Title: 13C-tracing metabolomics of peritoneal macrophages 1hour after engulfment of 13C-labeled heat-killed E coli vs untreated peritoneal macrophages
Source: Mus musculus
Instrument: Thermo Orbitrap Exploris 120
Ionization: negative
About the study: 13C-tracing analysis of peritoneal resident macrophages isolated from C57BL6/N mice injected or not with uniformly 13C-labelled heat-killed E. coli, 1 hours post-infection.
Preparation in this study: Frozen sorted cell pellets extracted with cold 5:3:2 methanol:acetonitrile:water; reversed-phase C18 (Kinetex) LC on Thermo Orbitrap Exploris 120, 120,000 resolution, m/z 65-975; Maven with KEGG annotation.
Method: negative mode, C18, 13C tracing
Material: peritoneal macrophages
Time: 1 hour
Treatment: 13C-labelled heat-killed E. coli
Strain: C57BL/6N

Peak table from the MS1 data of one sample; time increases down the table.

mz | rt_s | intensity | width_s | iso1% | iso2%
393.169 | 184 | 1.1e5 | 3 | - | -
411.179 | 184 | 1.1e5 | 3 | - | -
353.217 | 185 | 2.8e5 | 4 | - | -
115.004 | 185 | 1.7e5 | 8 | - | -
135.042 | 185 | 1.4e5 | 2 | - | -
833.611 | 185 | 1.3e5 | 11 | - | -
395.293 | 185 | 1.2e5 | 7 | - | -
424.274 | 185 | 1.0e5 | 4 | - | -
343.213 | 185 | 1.0e5 | 6 | - | -
122.976 | 185 | 1.0e5 | 7 | - | -
133.992 | 185 | 2.6e5 | 42 | - | -
876.505 | 185 | 1.6e5 | 2 | - | -
337.311 | 185 | 1.6e5 | 3 | - | -
744.554 | 185 | 1.6e5 | 6 | - | -
353.137 | 185 | 1.3e5 | 24 | - | -
389.273 | 185 | 8.2e4 | 2 | - | -
339.327 | 185 | 3.9e5 | 4 | - | -
655.456 | 185 | 3.0e5 | 34 | - | -
113.989 | 185 | 1.4e5 | 22 | - | -
160.070 | 185 | 1.2e5 | 7 | - | -
325.079 | 185 | 3.5e5 | 4 | - | -
389.295 | 185 | 3.1e5 | 3 | - | -
849.597 | 185 | 1.7e5 | 6 | - | -
401.141 | 185 | 1.3e5 | 2 | - | -
227.129 | 185 | 1.2e5 | 5 | - | -
403.325 | 185 | 1.2e5 | 9 | - | -
487.346 | 185 | 1.2e5 | 2 | - | -
378.294 | 185 | 9.9e4 | 4 | - | -
657.131 | 185 | 8.1e4 | 2 | - | -
738.541 | 186 | 1.4e5 | 5 | - | -
240.077 | 186 | 1.2e5 | 5 | - | -
325.178 | 186 | 1.1e5 | 4 | - | -
299.259 | 186 | 9.1e4 | 1 | - | -
772.528 | 186 | 9.1e4 | 3 | - | -
241.145 | 186 | 8.1e4 | 2 | - | -
755.641 | 186 | 3.0e5 | 2 | 63 | -
160.937 | 186 | 2.5e5 | 1 | - | -
392.318 | 186 | 2.0e5 | 13 | - | -
365.249 | 186 | 1.8e5 | 11 | - | -
117.019 | 186 | 1.8e5 | 6 | - | -
537.489 | 186 | 1.3e5 | 2 | - | -
213.186 | 186 | 1.2e5 | 14 | - | -
114.935 | 186 | 1.1e5 | 2 | - | -
183.066 | 186 | 1.1e5 | 1 | - | -
741.508 | 186 | 1.0e5 | 2 | - | -
533.393 | 186 | 9.0e4 | 3 | - | -
365.343 | 186 | 7.1e5 | 4 | - | -
377.236 | 186 | 5.9e5 | 2 | - | -
521.334 | 186 | 1.3e5 | 1 | - | -
341.270 | 186 | 1.2e5 | 4 | - | -
317.225 | 187 | 2.5e5 | 2 | - | -
327.254 | 187 | 1.8e5 | 3 | - | -
587.453 | 187 | 1.4e5 | 1 | - | -
443.356 | 187 | 1.2e5 | 2 | - | -
115.921 | 187 | 1.1e5 | 2 | - | -
67.950 | 187 | 1.1e5 | 1 | - | -
363.252 | 187 | 1.0e5 | 1 | - | -
450.298 | 187 | 7.9e4 | 3 | - | -
389.326 | 187 | 4.9e5 | 17 | - | -
393.296 | 187 | 2.4e5 | 34 | - | -
114.020 | 187 | 1.7e5 | 7 | - | -
185.075 | 187 | 1.5e5 | 19 | - | -
249.078 | 187 | 1.4e5 | 10 | - | -
731.436 | 187 | 1.4e5 | 3 | - | -
837.547 | 187 | 1.1e5 | 2 | - | -
331.140 | 187 | 1.1e5 | 4 | - | -
777.563 | 187 | 1.1e5 | 7 | - | -
317.161 | 187 | 1.0e5 | 4 | - | -
734.471 | 187 | 8.9e4 | 3 | - | -
461.330 | 187 | 8.7e4 | 2 | - | -
403.289 | 187 | 2.0e5 | 16 | - | -
257.176 | 187 | 1.4e5 | 21 | - | -
905.540 | 187 | 1.3e5 | 18 | - | -
767.521 | 187 | 1.2e5 | 6 | - | -
805.579 | 187 | 1.1e5 | 5 | - | -
127.001 | 187 | 1.1e5 | 4 | - | -
459.327 | 187 | 1.0e5 | 2 | - | -
670.300 | 187 | 9.4e4 | 2 | - | -
520.394 | 187 | 3.9e5 | 19 | - | -
366.346 | 187 | 1.8e5 | 4 | - | -
259.082 | 187 | 1.3e5 | 5 | - | -
301.129 | 187 | 1.2e5 | 16 | - | -
379.153 | 187 | 9.2e4 | 2 | - | -
213.113 | 187 | 9.1e4 | 5 | - | -
309.111 | 187 | 8.1e4 | 3 | - | -
367.269 | 188 | 3.8e5 | 15 | - | -
538.388 | 188 | 2.0e5 | 13 | - | -
365.279 | 188 | 1.6e5 | 5 | - | -
239.060 | 188 | 1.2e5 | 12 | - | -
311.296 | 188 | 1.1e5 | 4 | - | -
138.890 | 188 | 1.0e5 | 2 | - | -
756.554 | 188 | 1.0e5 | 2 | - | -
343.177 | 188 | 9.2e4 | 3 | - | -
818.592 | 188 | 5.3e5 | 32 | - | -
160.937 | 188 | 2.0e5 | 2 | - | -
389.335 | 188 | 1.3e5 | 2 | - | -
393.312 | 188 | 1.1e5 | 2 | - | -
421.226 | 188 | 9.9e4 | 4 | - | -
389.322 | 188 | 4.9e5 | 12 | - | -
249.153 | 188 | 4.4e5 | 26 | - | -
